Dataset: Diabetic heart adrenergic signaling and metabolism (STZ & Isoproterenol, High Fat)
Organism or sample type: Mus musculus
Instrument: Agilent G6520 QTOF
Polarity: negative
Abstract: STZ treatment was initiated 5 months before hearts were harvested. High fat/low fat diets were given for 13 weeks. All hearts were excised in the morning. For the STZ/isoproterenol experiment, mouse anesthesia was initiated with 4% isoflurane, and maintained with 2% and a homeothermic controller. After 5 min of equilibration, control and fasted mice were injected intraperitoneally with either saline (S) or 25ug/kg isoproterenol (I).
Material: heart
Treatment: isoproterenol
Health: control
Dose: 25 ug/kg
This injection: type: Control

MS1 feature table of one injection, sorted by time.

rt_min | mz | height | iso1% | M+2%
27.04 | 1123.378 | 9.5e2 | - | -
27.04 | 423.025 | 8.9e2 | - | -
27.06 | 480.950 | 2.8e3 | - | -
27.06 | 544.944 | 1.4e3 | - | -
27.06 | 247.031 | 9.3e2 | - | -
27.07 | 199.158 | 1.4e3 | - | -
27.07 | 310.886 | 1.0e3 | - | -
27.07 | 489.260 | 9.4e2 | - | -
27.09 | 407.197 | 2.1e3 | - | -
27.09 | 325.011 | 1.0e3 | - | -
27.11 | 667.293 | 2.0e3 | 45 | 26
27.11 | 396.848 | 9.7e2 | - | -
27.12 | 617.285 | 1.9e3 | 42 | -
27.12 | 447.257 | 1.3e3 | - | -
27.12 | 530.942 | 1.2e3 | - | -
27.12 | 359.099 | 1.2e3 | - | -
27.14 | 594.940 | 8.1e2 | 139 | -
27.16 | 306.061 | 1.4e3 | - | -
27.16 | 383.046 | 8.5e2 | - | -
27.16 | 435.257 | 8.1e2 | - | -
27.16 | 693.943 | 8.1e2 | - | -
27.17 | 309.157 | 1.3e3 | - | -
27.17 | 383.050 | 8.2e2 | - | -
27.19 | 227.188 | 3.8e3 | 25 | -
27.19 | 353.184 | 9.9e2 | - | -
27.21 | 279.151 | 1.2e3 | - | -
27.21 | 297.137 | 1.1e3 | - | -
27.21 | 408.137 | 8.8e2 | - | -
27.22 | 289.041 | 1.0e3 | - | -
27.22 | 557.430 | 8.5e2 | - | -
27.24 | 211.069 | 1.4e3 | - | -
27.24 | 478.180 | 1.3e3 | - | -
27.24 | 748.489 | 8.9e2 | - | -
27.26 | 311.153 | 4.3e3 | 20 | -
27.26 | 323.170 | 8.0e2 | - | -
27.27 | 241.204 | 3.1e3 | - | -
27.27 | 433.266 | 1.9e3 | - | -
27.27 | 593.110 | 8.2e2 | - | -
27.29 | 327.216 | 2.8e3 | 23 | -
27.29 | 359.100 | 2.1e3 | 37 | -
27.29 | 408.145 | 1.3e3 | - | -
27.29 | 569.073 | 9.2e2 | - | -
27.31 | 639.317 | 1.4e3 | - | -
27.31 | 303.217 | 1.0e3 | - | -
27.32 | 603.935 | 1.5e3 | - | -
27.32 | 349.186 | 1.1e3 | - | -
27.32 | 447.251 | 9.6e2 | - | -
27.32 | 310.886 | 9.2e2 | - | -
27.34 | 579.053 | 2.0e3 | 51 | 68
27.36 | 211.067 | 1.2e3 | - | -
27.36 | 461.261 | 1.1e3 | - | -
27.36 | 467.131 | 1.1e3 | - | -
27.36 | 463.097 | 9.5e2 | - | -
27.36 | 594.109 | 8.1e2 | - | -
27.37 | 543.077 | 3.8e3 | 42 | 37
27.37 | 337.188 | 1.2e3 | - | -
27.37 | 517.120 | 1.1e3 | - | -
27.37 | 524.262 | 1.1e3 | - | -
27.37 | 123.999 | 9.2e2 | - | -
27.39 | 427.119 | 1.7e3 | 36 | -
27.39 | 307.180 | 1.5e3 | - | -
27.39 | 485.063 | 1.5e3 | 39 | 93
27.39 | 539.118 | 8.7e2 | - | -
27.41 | 593.105 | 1.6e3 | - | -
27.41 | 599.295 | 1.5e3 | 47 | -
27.41 | 381.213 | 1.1e3 | - | -
27.41 | 556.299 | 9.0e2 | - | -
27.41 | 155.937 | 8.4e2 | - | -
27.42 | 285.086 | 8.4e2 | - | -
27.44 | 339.184 | 2.4e3 | 20 | -
27.46 | 174.944 | 8.6e2 | - | -
27.47 | 269.234 | 1.9e3 | - | -
27.47 | 435.238 | 1.4e3 | 39 | -
27.47 | 330.958 | 1.0e3 | - | -
27.49 | 321.194 | 1.1e3 | - | -
27.51 | 134.884 | 1.5e3 | - | -
27.51 | 351.202 | 1.1e3 | - | -
27.52 | 557.434 | 1.4e3 | - | -
27.54 | 473.260 | 8.6e2 | - | -
27.56 | 380.955 | 1.1e3 | - | -
27.56 | 247.034 | 9.1e2 | - | -
27.57 | 194.897 | 3.3e3 | - | -
27.57 | 311.154 | 1.4e3 | - | -
27.57 | 176.886 | 9.8e2 | - | -
27.61 | 330.960 | 8.7e2 | - | -
27.62 | 396.844 | 8.1e2 | - | -
27.65 | 833.513 | 1.3e3 | - | -
27.65 | 422.211 | 1.2e3 | - | -
27.67 | 859.501 | 1.8e3 | - | -
27.67 | 659.176 | 1.1e3 | - | -
27.67 | 558.436 | 9.4e2 | - | -
27.70 | 883.499 | 1.1e3 | - | -
27.70 | 380.958 | 9.9e2 | - | -
27.72 | 792.538 | 1.2e3 | - | -
27.72 | 289.041 | 1.1e3 | - | -
27.72 | 309.265 | 9.1e2 | - | -
27.72 | 195.895 | 9.0e2 | - | -
27.74 | 872.509 | 3.9e3 | 43 | -
27.74 | 828.958 | 1.4e3 | - | -
27.74 | 485.234 | 8.7e2 | - | -
27.74 | 965.966 | 8.4e2 | - | -
27.75 | 517.127 | 3.8e3 | 36 | -
27.75 | 329.268 | 8.3e2 | - | -
27.77 | 971.471 | 1.9e3 | 51 | 27
27.77 | 395.233 | 8.7e2 | - | -
27.77 | 866.546 | 8.0e2 | - | -
27.79 | 479.154 | 3.6e3 | 39 | 19
27.79 | 1121.978 | 8.6e2 | - | -
27.80 | 516.131 | 2.6e3 | - | -
27.80 | 660.176 | 1.0e3 | - | -
27.80 | 369.215 | 8.6e2 | - | -
27.82 | 480.286 | 8.7e2 | - | -
27.84 | 713.158 | 4.0e3 | 55 | 63
27.85 | 176.888 | 9.7e2 | - | -
27.85 | 392.270 | 8.6e2 | - | -
27.87 | 758.530 | 9.3e2 | - | -
27.89 | 647.324 | 8.2e2 | - | -
27.90 | 461.247 | 1.2e3 | - | -
27.92 | 862.524 | 1.0e3 | - | -
27.92 | 327.218 | 9.5e2 | - | -
27.95 | 393.224 | 1.9e3 | - | -
27.95 | 369.221 | 1.1e3 | - | -
27.95 | 325.015 | 1.1e3 | - | -
27.95 | 898.525 | 9.7e2 | - | -
27.97 | 793.534 | 8.0e2 | - | -
27.99 | 1159.952 | 9.4e2 | - | -
28.00 | 782.464 | 9.2e2 | - | -
28.00 | 838.520 | 8.8e2 | - | -
28.02 | 380.952 | 1.0e3 | - | -
28.04 | 461.241 | 1.3e3 | - | -
28.04 | 575.094 | 8.2e2 | 59 | -
28.05 | 577.112 | 1.4e3 | 47 | 73
28.05 | 407.252 | 9.0e2 | - | -
28.05 | 389.290 | 8.5e2 | - | -
28.07 | 923.471 | 3.7e3 | 59 | 21
28.07 | 848.503 | 2.9e3 | - | -
28.10 | 773.124 | 2.4e3 | 71 | 81
28.10 | 461.238 | 1.3e3 | - | -
28.10 | 860.506 | 1.3e3 | - | -
28.10 | 247.031 | 1.1e3 | - | -
28.12 | 849.503 | 1.0e3 | - | -
28.12 | 392.274 | 9.8e2 | - | -
28.14 | 559.449 | 1.6e3 | - | -
28.14 | 286.895 | 1.4e3 | - | -
28.14 | 866.545 | 8.4e2 | - | -
28.15 | 832.517 | 2.3e3 | - | -
28.15 | 808.490 | 2.1e3 | - | -
28.17 | 758.515 | 9.9e2 | - | -
28.17 | 445.211 | 9.7e2 | - | -
28.17 | 289.046 | 8.1e2 | - | -
28.19 | 834.499 | 1.9e3 | - | -
28.20 | 866.536 | 1.0e3 | - | -
28.22 | 834.503 | 1.8e3 | - | -
28.22 | 286.897 | 1.3e3 | - | -
28.22 | 325.167 | 1.1e3 | - | -
28.24 | 391.270 | 3.1e3 | 30 | -
28.24 | 810.474 | 1.0e3 | - | -
28.24 | 590.148 | 1.0e3 | - | -
28.24 | 602.214 | 9.4e2 | - | -
28.25 | 865.543 | 1.8e3 | - | -
28.25 | 406.135 | 8.8e2 | - | -
28.27 | 775.505 | 2.3e3 | - | -
28.27 | 792.525 | 1.6e3 | - | -
28.27 | 779.458 | 1.5e3 | - | -
28.27 | 553.169 | 1.1e3 | 53 | -
28.27 | 591.143 | 1.0e3 | - | -
28.27 | 433.272 | 9.6e2 | - | -
28.29 | 589.145 | 1.9e3 | - | -
28.30 | 679.131 | 8.7e2 | - | -
28.32 | 864.538 | 3.3e3 | - | -
28.32 | 793.540 | 9.6e2 | - | -
28.32 | 624.326 | 9.4e2 | - | -
28.35 | 872.524 | 1.6e3 | - | -
28.35 | 120.029 | 8.9e2 | - | -
28.37 | 208.922 | 1.5e3 | - | -
28.37 | 134.885 | 1.4e3 | - | -
28.37 | 681.128 | 1.2e3 | - | -
28.37 | 931.493 | 8.9e2 | - | -
28.37 | 241.205 | 8.7e2 | - | -
28.37 | 814.503 | 8.6e2 | - | -
28.38 | 463.123 | 8.1e2 | - | -
28.40 | 623.323 | 2.3e3 | - | -
28.40 | 866.543 | 1.1e3 | - | -
28.40 | 649.337 | 9.0e2 | - | -
28.40 | 433.269 | 8.3e2 | - | -
28.42 | 367.226 | 2.6e3 | - | -
28.43 | 519.087 | 2.5e3 | - | -
28.43 | 809.487 | 1.6e3 | - | -
28.45 | 312.892 | 9.4e2 | - | -
28.47 | 368.228 | 8.1e2 | - | -
28.48 | 784.475 | 1.6e3 | - | -
28.50 | 846.510 | 1.6e3 | - | -
28.50 | 465.104 | 1.4e3 | 39 | -
28.50 | 700.467 | 1.3e3 | - | -
28.50 | 769.473 | 8.1e2 | - | -
28.52 | 893.574 | 3.8e3 | - | -
28.52 | 332.253 | 1.4e3 | - | -
28.52 | 247.031 | 1.1e3 | - | -
28.53 | 289.042 | 1.1e3 | - | -
28.55 | 792.537 | 1.7e3 | - | -
